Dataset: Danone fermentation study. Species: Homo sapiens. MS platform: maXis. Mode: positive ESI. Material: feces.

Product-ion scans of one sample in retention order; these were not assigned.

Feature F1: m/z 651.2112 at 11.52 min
127.0703/0.054; 163.0665/0.049; 211.0990/0.064; 242.8460/0.052; 306.8555/0.062; 309.1565/0.059; 313.0363/0.089; 322.0073/0.057; 335.0709/0.054; 337.1047/1.000; 338.1064/0.355; 450.7899/0.059; 458.7203/0.064; 475.0305/0.054; 477.9446/0.054; 479.9056/0.062; 483.7320/0.052; 505.1063/0.089; 518.2004/0.069; 538.9742/0.052; 550.7043/0.052; 552.7477/0.047; 567.2884/0.047; 571.7753/0.049; 573.7245/0.052; 606.0958/0.104; 623.6940/0.106; 641.2570/0.077

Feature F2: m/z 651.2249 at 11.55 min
118.9810/0.043; 149.0553/0.102; 163.0745/0.076; 214.9792/0.037; 244.9819/0.031; 311.0681/0.043; 313.2078/0.053; 321.8580/0.055; 337.1061/1.000; 338.1071/0.242; 339.1033/0.082; 339.1437/0.049; 339.8457/0.096; 344.2510/0.045; 358.7850/0.039; 376.8063/0.068; 393.8381/0.037; 419.6963/0.033; 425.2241/0.035; 438.8761/0.055; 439.8664/0.055; 460.7885/0.031; 541.7328/0.031; 544.7532/0.057; 561.5162/0.033; 568.8688/0.039; 607.9195/0.041; 630.6768/0.037

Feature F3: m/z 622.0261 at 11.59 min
83.0225/0.048; 157.1245/0.035; 197.0106/0.042; 212.9165/0.051; 228.9119/0.051; 245.9354/0.065; 247.9288/0.055; 248.9807/0.052; 249.9220/0.034; 250.9170/0.040; 265.9449/0.040; 267.9449/0.034; 290.0023/0.037; 309.9519/0.038; 322.9450/0.054; 329.9528/0.042; 351.9651/0.035; 358.8182/0.038; 455.9823/0.068; 477.9982/0.052; 525.1841/0.043; 531.6437/0.055; 540.0176/0.054; 557.7242/0.038; 559.8856/0.048; 584.3010/0.038; 607.9335/0.037; 622.0281/1.000

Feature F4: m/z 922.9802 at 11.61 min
175.9894/0.064; 227.9235/0.054; 229.9215/0.153; 245.9374/0.122; 247.9318/0.296; 248.9154/0.061; 250.9094/0.105; 259.9352/0.063; 299.9288/0.078; 319.9327/0.145; 321.9310/0.309; 339.9416/0.070; 341.9343/0.083; 431.9460/0.072; 433.9433/0.129; 451.9549/0.069; 453.9519/0.189; 454.9327/0.088; 543.9608/0.055; 545.9562/0.108; 563.9632/0.061; 565.9630/0.316; 657.9725/0.110; 675.9828/0.069; 677.9753/0.700; 678.9748/0.123; 789.9875/1.000; 790.9944/0.132

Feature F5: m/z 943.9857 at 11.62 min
337.1133/0.174; 436.7187/0.053; 444.4004/0.103; 468.7105/0.090; 501.8549/0.069; 522.6771/0.053; 582.6360/0.056; 748.6122/0.056; 754.4093/0.106; 764.5878/0.065; 799.6240/0.059; 805.6122/0.075; 830.1973/0.072; 832.5675/0.053; 843.4548/0.053; 870.5640/0.062; 878.6896/0.065; 883.8711/0.056; 898.7687/0.090; 901.9534/0.065; 906.6289/0.078; 921.9905/0.075; 943.9927/1.000

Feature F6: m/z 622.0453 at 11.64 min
149.0511/0.607; 174.9808/0.321; 204.9118/0.417; 212.9159/0.286; 228.9182/0.310; 245.9351/0.417; 265.9510/0.476; 267.9416/0.298; 268.9914/0.286; 283.2244/0.369; 288.9355/0.345; 331.9498/0.298; 347.2583/0.428; 352.9776/0.381; 373.9588/0.381; 413.9897/0.321; 415.9680/0.310; 430.7603/0.321; 435.6878/0.369; 475.9922/0.571; 477.9832/0.619; 493.9961/0.381; 514.6989/0.298; 540.0026/1.000; 541.7138/0.321; 558.0140/0.321; 580.7262/0.321; 620.3533/0.298

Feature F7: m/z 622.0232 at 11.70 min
109.1028/0.072; 206.9785/0.075; 232.9211/0.055; 244.9279/0.055; 245.9344/0.087; 247.9341/0.065; 249.0861/0.067; 280.0154/0.080; 289.9496/0.057; 292.9439/0.057; 311.9464/0.060; 316.9441/0.052; 322.8186/0.092; 325.0429/0.090; 336.9622/0.055; 393.9759/0.057; 403.9087/0.065; 413.9884/0.110; 437.9846/0.050; 440.2126/0.067; 461.1309/0.060; 477.9874/0.075; 500.2541/0.060; 512.7289/0.067; 540.0019/0.110; 542.8634/0.057; 558.0160/0.125; 622.0281/1.000

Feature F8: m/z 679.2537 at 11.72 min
163.0754/0.096; 314.8693/0.092; 337.0377/0.099; 337.1046/0.555; 338.1057/0.079; 365.0492/0.068; 365.1378/1.000; 366.1418/0.322; 367.1145/0.116; 368.1524/0.082; 378.8380/0.065; 451.0445/0.103; 466.3822/0.089; 480.9965/0.099; 482.7713/0.127; 496.1358/0.089; 500.0968/0.082; 540.9030/0.089; 544.7591/0.072; 554.1547/0.079; 564.9570/0.123; 599.5464/0.068; 609.6929/0.072; 614.7318/0.082; 615.4416/0.079; 639.9990/0.072; 664.9894/0.075; 668.6498/0.072

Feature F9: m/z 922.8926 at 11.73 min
175.9882/0.078; 229.9212/0.138; 245.9374/0.135; 246.9220/0.083; 247.9338/0.318; 248.9186/0.096; 250.9113/0.122; 299.9272/0.058; 319.9322/0.143; 321.9274/0.295; 339.9407/0.090; 341.9366/0.086; 431.9458/0.086; 433.9421/0.135; 451.9517/0.082; 453.9497/0.153; 454.9310/0.077; 543.9577/0.066; 545.9564/0.080; 563.9683/0.069; 565.9631/0.416; 566.9490/0.070; 657.9691/0.110; 675.9861/0.069; 677.9755/0.713; 678.9750/0.107; 789.9916/1.000; 790.9904/0.162

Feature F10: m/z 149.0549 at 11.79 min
77.0384/0.056; 105.0320/1.000; 121.9671/0.049; 132.0068/0.060; 140.9497/0.042

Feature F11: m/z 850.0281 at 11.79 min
175.9910/0.079; 245.9415/0.047; 246.9372/0.025; 254.9737/0.021; 276.9830/0.021; 319.9352/0.035; 409.9367/0.021; 415.9587/0.024; 431.9505/0.045; 469.9574/0.026; 471.9666/0.022; 543.9681/0.029; 544.9152/0.021; 563.9710/0.029; 592.9319/0.027; 655.9805/0.024; 675.9923/0.058; 676.0966/0.022; 676.7372/0.023; 677.8564/0.025; 807.8948/0.048; 808.0020/1.000; 808.1083/0.024; 809.0161/0.180; 810.0095/0.021; 814.8773/0.027; 848.5078/0.029

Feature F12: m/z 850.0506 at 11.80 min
208.9672/0.020; 216.7596/0.026; 234.9602/0.020; 243.9415/0.025; 245.9324/0.041; 247.9284/0.030; 254.9718/0.038; 299.9221/0.036; 317.9373/0.033; 319.9321/0.021; 340.9187/0.027; 431.9444/0.032; 451.9538/0.035; 471.9727/0.026; 541.9697/0.023; 543.9604/0.020; 563.9636/0.040; 583.9753/0.020; 655.9834/0.030; 675.9849/0.084; 693.9836/0.023; 807.8578/0.024; 807.9980/1.000; 809.0016/0.154; 809.9929/0.028; 850.0419/0.264

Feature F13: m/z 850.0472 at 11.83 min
245.9409/0.039; 246.9190/0.033; 337.1049/0.026; 339.9312/0.022; 350.9782/0.023; 489.9109/0.026; 543.9599/0.031; 563.9702/0.042; 594.0452/0.021; 635.9866/0.024; 655.9808/0.033; 675.9732/0.052; 694.0074/0.024; 695.9838/0.026; 761.8649/0.024; 807.9244/0.093; 807.9993/1.000; 808.9976/0.127; 850.0469/0.233

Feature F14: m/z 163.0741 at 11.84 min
83.0501/0.056; 91.0524/0.042; 105.0332/0.557; 118.9421/0.042; 122.0576/0.032; 123.0806/0.032; 136.9489/0.037; 138.0575/0.034; 139.9837/0.066; 145.0426/0.056; 145.0664/0.041; 146.1019/0.029; 146.9827/0.046; 153.0011/0.051; 163.0743/1.000

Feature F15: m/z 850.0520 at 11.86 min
175.9877/0.043; 181.9555/0.022; 212.9191/0.025; 227.9310/0.038; 236.9673/0.027; 237.9405/0.029; 245.9358/0.046; 247.9260/0.026; 248.9193/0.036; 260.0594/0.023; 276.9852/0.032; 319.9322/0.052; 359.9450/0.032; 411.9399/0.022; 451.4688/0.038; 461.9915/0.025; 471.9590/0.024; 543.9109/0.021; 543.9565/0.027; 563.9618/0.043; 566.6159/0.021; 583.9728/0.027; 675.9747/0.102; 693.9952/0.035; 807.9958/1.000; 809.0031/0.160; 810.0074/0.047; 850.0482/0.234

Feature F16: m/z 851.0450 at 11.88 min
175.9898/0.038; 236.9624/0.023; 328.9701/0.022; 359.9485/0.023; 431.9462/0.020; 454.9403/0.022; 523.9540/0.022; 543.9572/0.023; 563.9678/0.022; 655.9893/0.021; 675.9811/0.069; 677.9800/0.023; 693.9887/0.027; 807.8663/0.021; 808.0017/1.000; 809.0051/0.171; 810.0001/0.036

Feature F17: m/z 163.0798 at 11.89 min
80.0265/0.059; 105.0330/1.000; 108.0127/0.050; 116.9686/0.035; 117.9799/0.048; 119.9698/0.046; 122.0681/0.046; 123.0876/0.044; 131.9742/0.077; 139.9583/0.039; 139.9826/0.090; 146.0252/0.044; 153.0446/0.061

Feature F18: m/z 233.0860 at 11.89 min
105.0327/0.308; 111.0464/0.128; 131.9727/0.120; 136.9337/0.158; 167.9465/0.143; 170.9911/0.233; 173.0806/0.256; 174.9797/0.165; 178.9917/0.226; 187.0533/0.226; 193.1220/0.128; 193.9352/0.173; 195.0152/0.150; 205.0708/0.211; 208.9774/0.128; 209.0672/1.000; 210.9338/0.286; 211.9368/0.196; 212.9888/0.158; 215.0231/0.263; 227.9596/0.203

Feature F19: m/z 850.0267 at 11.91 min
245.9371/0.026; 248.9195/0.040; 296.9753/0.025; 328.9639/0.027; 339.9431/0.025; 411.9489/0.030; 431.9506/0.026; 451.9590/0.025; 471.9464/0.023; 543.9726/0.034; 563.9807/0.030; 583.9634/0.029; 584.0073/0.031; 614.8010/0.024; 655.9805/0.035; 656.0426/0.023; 675.9720/0.135; 695.9863/0.048; 712.9255/0.035; 807.8686/0.027; 807.9222/0.021; 807.9972/1.000; 809.0053/0.168; 809.9656/0.021; 810.0062/0.021

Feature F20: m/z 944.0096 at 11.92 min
238.9534/0.564; 261.1047/0.436; 429.8224/0.615; 450.8177/0.564; 452.8130/0.513; 454.5316/0.538; 484.7783/0.436; 544.8881/0.487; 550.7712/0.538; 611.0592/0.641; 620.6772/0.795; 633.0735/0.487; 634.8875/0.667; 640.6652/0.641; 645.7161/0.487; 670.7906/0.615; 676.6742/0.513; 681.8862/0.513; 704.3452/0.538; 739.2229/0.667; 769.5871/0.487; 791.5185/0.436; 793.7311/0.436; 808.1510/0.436; 820.7822/0.436; 845.7780/0.461; 912.7025/0.461; 941.4966/1.000

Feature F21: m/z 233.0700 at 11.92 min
91.0544/0.635; 105.0139/0.365; 106.0153/0.615; 118.9820/0.538; 149.9537/0.577; 192.9664/0.346; 209.0609/1.000; 210.9505/0.385; 211.9400/0.423; 217.1106/1.000; 222.0188/0.365; 227.9573/0.500

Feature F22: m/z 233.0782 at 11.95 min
105.0319/0.061; 106.0365/0.104; 140.9832/0.047; 144.9572/0.043; 160.9895/0.061; 170.9168/0.030; 193.9284/0.043; 204.9785/0.054; 208.0935/0.041; 209.9325/0.034; 210.0761/0.045; 210.9360/0.056; 215.0089/0.043; 216.0251/0.039; 217.0855/0.041; 217.1090/0.050; 217.9266/0.045; 233.0800/1.000

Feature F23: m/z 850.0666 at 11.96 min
163.0758/0.022; 175.9893/0.031; 185.9506/0.021; 212.9138/0.022; 223.9307/0.021; 236.9604/0.038; 237.1928/0.022; 245.9326/0.040; 250.9092/0.029; 255.9978/0.022; 317.9333/0.020; 319.9225/0.025; 320.9209/0.035; 431.9385/0.043; 432.9346/0.034; 451.9061/0.027; 451.9408/0.026; 543.9572/0.022; 563.9591/0.067; 564.9630/0.025; 635.9645/0.034; 655.9862/0.056; 656.9993/0.020; 675.9800/0.148; 807.8879/0.038; 808.0007/1.000; 808.9976/0.112

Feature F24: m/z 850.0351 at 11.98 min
224.9866/0.021; 230.9287/0.029; 244.9239/0.034; 245.9387/0.029; 246.9196/0.038; 248.9146/0.037; 271.9338/0.022; 299.9265/0.042; 317.9408/0.036; 319.9314/0.079; 340.9131/0.021; 348.9688/0.025; 364.0324/0.021; 431.9380/0.046; 449.9641/0.028; 500.9992/0.030; 523.9520/0.023; 543.9706/0.031; 563.9601/0.036; 675.2766/0.030; 675.9857/0.065; 693.9792/0.027; 696.0107/0.027; 709.8715/0.025; 808.0032/1.000; 808.9478/0.024; 808.9969/0.174; 809.0498/0.056

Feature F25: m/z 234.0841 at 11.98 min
97.0696/0.372; 105.0475/0.265; 164.0705/0.235; 165.0946/0.274; 173.0889/0.167; 181.9645/0.206; 185.9010/0.225; 188.9232/0.814; 193.9308/0.412; 197.0113/0.216; 209.9415/0.549; 210.9510/0.216; 211.9405/1.000

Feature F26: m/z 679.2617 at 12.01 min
138.0535/0.059; 309.0428/0.065; 337.1077/0.437; 338.1229/0.076; 356.9085/0.051; 365.0953/0.183; 365.1359/1.000; 366.0892/0.056; 366.1464/0.228; 393.0019/0.051; 396.1930/0.045; 397.8701/0.062; 419.7152/0.082; 420.7843/0.056; 420.8576/0.056; 422.8530/0.073; 445.2346/0.051; 454.9228/0.059; 479.0876/0.059; 524.8289/0.056; 563.8877/0.068; 596.9080/0.068; 599.9161/0.082; 606.9395/0.059; 628.6934/0.054; 639.9847/0.065; 641.9773/0.048

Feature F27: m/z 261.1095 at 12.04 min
129.0520/0.080; 148.9882/0.053; 163.0032/0.061; 172.0223/0.048; 182.9716/0.056; 199.1585/0.072; 224.8503/0.053; 230.9248/0.048; 238.9310/0.043; 257.0195/0.096; 261.1133/1.000

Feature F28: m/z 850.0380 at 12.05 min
74.9494/0.040; 149.0593/0.035; 210.9407/0.033; 212.9179/0.039; 215.9585/0.032; 227.9250/0.052; 232.9234/0.040; 243.9395/0.042; 244.9142/0.028; 245.9391/0.094; 247.9297/0.063; 299.9255/0.032; 339.9445/0.030; 340.9209/0.028; 359.9516/0.050; 380.9423/0.030; 411.9434/0.048; 452.9394/0.035; 543.9672/0.084; 563.9620/0.056; 583.9719/0.042; 645.1714/0.028; 675.9743/0.145; 693.9924/0.036; 807.9962/1.000; 809.0005/0.229; 810.0337/0.067; 850.0498/0.366

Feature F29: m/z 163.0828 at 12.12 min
97.9862/0.062; 105.0329/1.000; 115.9559/0.049; 142.0497/0.067

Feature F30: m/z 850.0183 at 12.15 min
149.0227/0.025; 166.9507/0.020; 228.9250/0.020; 236.9599/0.022; 247.9324/0.044; 319.9327/0.069; 399.8546/0.022; 471.9588/0.028; 514.5151/0.022; 515.8925/0.023; 523.9507/0.026; 543.9633/0.022; 559.3494/0.022; 563.9661/0.037; 564.9631/0.020; 583.9749/0.024; 655.9847/0.044; 675.9789/0.038; 807.7573/0.023; 807.9993/1.000; 808.9991/0.203; 810.0035/0.052

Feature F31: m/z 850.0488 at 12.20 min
229.9150/0.024; 232.9219/0.051; 236.9544/0.033; 245.9377/0.047; 246.9208/0.025; 319.9358/0.046; 320.9239/0.032; 359.9474/0.031; 388.7771/0.023; 431.9467/0.031; 441.0871/0.030; 471.9610/0.030; 543.9495/0.031; 563.9637/0.058; 655.9822/0.032; 675.8748/0.025; 675.9836/0.164; 676.9797/0.026; 682.6590/0.024; 693.9927/0.037; 695.9933/0.055; 806.1199/0.026; 807.7226/0.032; 807.8956/0.042; 808.0016/1.000; 809.0237/0.127; 810.0167/0.037; 850.0392/0.237

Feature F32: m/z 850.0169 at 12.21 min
164.9652/0.023; 182.9699/0.031; 194.0007/0.030; 228.9135/0.023; 245.9384/0.066; 246.9153/0.030; 259.9415/0.020; 294.9836/0.027; 320.9192/0.023; 337.9562/0.022; 340.9435/0.034; 359.9392/0.025; 391.9381/0.056; 431.9438/0.042; 451.9434/0.040; 471.9558/0.027; 523.9525/0.026; 543.9465/0.073; 563.9655/0.043; 655.9794/0.029; 675.9733/0.107; 681.7742/0.022; 693.9916/0.027; 760.9399/0.031; 807.9219/0.092; 808.0038/1.000; 808.0783/0.052; 809.0005/0.177

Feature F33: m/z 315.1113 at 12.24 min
105.0334/0.108; 149.0596/1.000; 150.0643/0.135

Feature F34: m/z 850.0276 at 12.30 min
175.9824/0.035; 245.9312/0.025; 259.9396/0.023; 297.9318/0.031; 299.9298/0.023; 319.9388/0.045; 338.1086/0.030; 357.9441/0.024; 431.9176/0.026; 431.9386/0.036; 451.9622/0.059; 513.9777/0.023; 523.9473/0.028; 523.9757/0.021; 539.3853/0.023; 543.9665/0.041; 552.7042/0.021; 583.9755/0.045; 655.9507/0.021; 675.9814/0.114; 676.9919/0.023; 695.9704/0.023; 713.5217/0.021; 807.8680/0.021; 808.0019/1.000; 809.0032/0.174; 809.2013/0.024; 810.0239/0.043

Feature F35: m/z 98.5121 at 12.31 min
77.9984/0.367; 86.0084/0.239; 87.0035/0.294; 90.9481/0.193; 95.0142/0.275; 96.0082/1.000

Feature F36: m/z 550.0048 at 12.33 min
90.9489/0.080; 95.0175/0.141; 115.9594/0.195; 133.9699/0.230; 150.9680/0.095; 177.0729/0.098; 183.0988/0.086; 246.9250/0.078; 247.9342/0.103; 285.0254/0.078; 319.9302/0.072; 337.1053/1.000; 338.1049/0.319; 339.9759/0.078; 342.9174/0.080; 373.7740/0.095; 403.9199/0.103; 442.4796/0.103; 470.9769/0.089; 471.4828/0.075; 515.4791/0.083; 517.6503/0.121; 525.9884/0.072; 526.9926/0.624; 527.4916/0.325; 528.0036/0.124; 528.6883/0.086; 538.4993/0.195

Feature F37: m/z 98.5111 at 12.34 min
77.9965/0.188; 87.0030/1.000; 96.0086/0.829

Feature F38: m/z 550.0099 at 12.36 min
105.0393/0.139; 115.9592/0.340; 117.9584/0.099; 133.9674/0.122; 222.9661/0.085; 233.0743/0.170; 245.9336/0.105; 247.9334/0.163; 253.0718/0.112; 306.0097/0.088; 311.9376/0.092; 337.1044/0.888; 365.1367/0.092; 414.9793/0.109; 431.1520/0.088; 448.7398/0.102; 465.4420/0.126; 468.7684/0.112; 487.4901/0.112; 496.8708/0.116; 503.9125/0.092; 511.4963/0.105; 522.8975/0.095; 526.9924/1.000; 527.5018/0.201; 527.8810/0.092; 528.5027/0.112; 537.0066/0.112

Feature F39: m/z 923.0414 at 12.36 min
229.9213/0.141; 245.9360/0.112; 246.9225/0.057; 247.9331/0.267; 248.9161/0.076; 250.9145/0.090; 256.9670/0.065; 299.9299/0.066; 319.9328/0.123; 321.9297/0.231; 339.9401/0.092; 341.9362/0.098; 431.9518/0.059; 433.9444/0.114; 451.9506/0.061; 453.9477/0.188; 543.9592/0.059; 545.9564/0.138; 563.9649/0.074; 565.9655/0.329; 655.9721/0.072; 657.9689/0.096; 675.9801/0.074; 677.9760/0.726; 678.9714/0.149; 789.9125/0.060; 789.9890/1.000; 790.9888/0.160

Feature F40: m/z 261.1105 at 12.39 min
143.1104/0.074; 158.9696/0.089; 191.0459/0.064; 209.1606/0.077; 221.9354/0.110; 234.9927/0.083; 238.8723/0.064; 238.8986/0.061; 238.9383/0.086; 247.9410/0.068; 261.1073/1.000

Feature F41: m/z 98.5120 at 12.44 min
80.9703/0.173; 87.0020/1.000; 96.0089/0.606; 97.0100/0.212

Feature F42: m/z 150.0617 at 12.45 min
89.0549/0.162; 105.0322/1.000; 122.0217/0.123; 128.0110/0.285; 131.9379/0.123; 146.0323/0.308; 150.0630/0.946

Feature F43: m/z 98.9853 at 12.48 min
77.9990/0.143; 83.0365/0.037; 86.9850/0.052; 87.0021/0.166; 91.9459/0.039; 96.0104/0.141; 98.9834/1.000

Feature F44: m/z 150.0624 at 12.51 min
77.0403/0.281; 87.0430/0.105; 97.9755/0.219; 105.0126/0.092; 105.0339/1.000; 126.9752/0.114; 150.0617/0.596

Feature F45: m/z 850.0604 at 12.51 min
155.9813/0.023; 173.9910/0.026; 181.0142/0.026; 305.0714/0.033; 319.9343/0.107; 336.9157/0.025; 370.9719/0.026; 390.0394/0.033; 412.2401/0.034; 431.9496/0.026; 451.9608/0.059; 523.9427/0.024; 543.8876/0.030; 543.9599/0.033; 544.0089/0.024; 554.9223/0.024; 563.9615/0.101; 655.9721/0.044; 675.9814/0.130; 679.5049/0.034; 693.9738/0.027; 742.3583/0.027; 807.8159/0.029; 807.9994/1.000; 809.0005/0.221; 809.3845/0.028; 810.0123/0.027; 850.0485/0.261

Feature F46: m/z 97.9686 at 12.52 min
80.9734/0.137; 85.9990/0.208; 87.0040/0.625; 96.0091/1.000

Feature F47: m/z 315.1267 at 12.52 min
105.0320/0.111; 149.0593/1.000; 150.0631/0.124

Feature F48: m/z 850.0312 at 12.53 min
167.9431/0.027; 175.9813/0.024; 176.9707/0.024; 192.8500/0.023; 208.9666/0.042; 244.9272/0.052; 245.9413/0.052; 299.9231/0.031; 317.9452/0.044; 319.9378/0.029; 351.9644/0.024; 389.9372/0.025; 436.9336/0.026; 451.9496/0.030; 471.9590/0.040; 543.9633/0.060; 563.8845/0.023; 569.3796/0.024; 643.8990/0.024; 655.9790/0.058; 675.9797/0.180; 676.9188/0.034; 697.9981/0.023; 806.3939/0.029; 808.0018/1.000; 809.0075/0.160; 809.9813/0.052; 844.6634/0.023

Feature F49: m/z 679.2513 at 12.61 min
105.0217/0.053; 233.0782/0.034; 243.0773/0.033; 253.9839/0.038; 304.8081/0.036; 310.2635/0.036; 334.0131/0.034; 337.1047/0.557; 338.1111/0.149; 364.9070/0.036; 365.1372/1.000; 365.3529/0.033; 366.1358/0.109; 367.1206/0.040; 378.1230/0.036; 406.8596/0.045; 415.9522/0.044; 433.0632/0.073; 447.0112/0.042; 448.7617/0.038; 451.0363/0.040; 483.1271/0.058; 489.8739/0.051; 499.9812/0.069; 607.1400/0.044; 618.1898/0.036; 636.4268/0.045; 637.5656/0.060

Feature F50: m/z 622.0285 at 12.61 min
125.9899/0.137; 201.9339/0.067; 201.9724/0.085; 215.0655/0.082; 247.9347/0.079; 267.9509/0.109; 289.9377/0.064; 299.9153/0.064; 331.9516/0.097; 337.1081/0.213; 380.9816/0.109; 405.0363/0.079; 416.9529/0.064; 426.7768/0.085; 434.0812/0.076; 466.7729/0.076; 484.7736/0.091; 485.0509/0.067; 487.1276/0.091; 494.2846/0.106; 496.0163/0.091; 542.8723/0.076; 549.9454/0.073; 554.8459/0.076; 563.9907/0.073; 583.7819/0.067; 592.9698/0.079; 622.0328/1.000

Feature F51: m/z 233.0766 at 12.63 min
105.0344/0.039; 173.9859/0.048; 178.9565/0.035; 179.0025/0.046; 188.9228/0.028; 190.0798/0.039; 190.9647/0.048; 191.0274/0.032; 201.9224/0.048; 211.9484/0.057; 218.0697/0.111; 233.0794/1.000
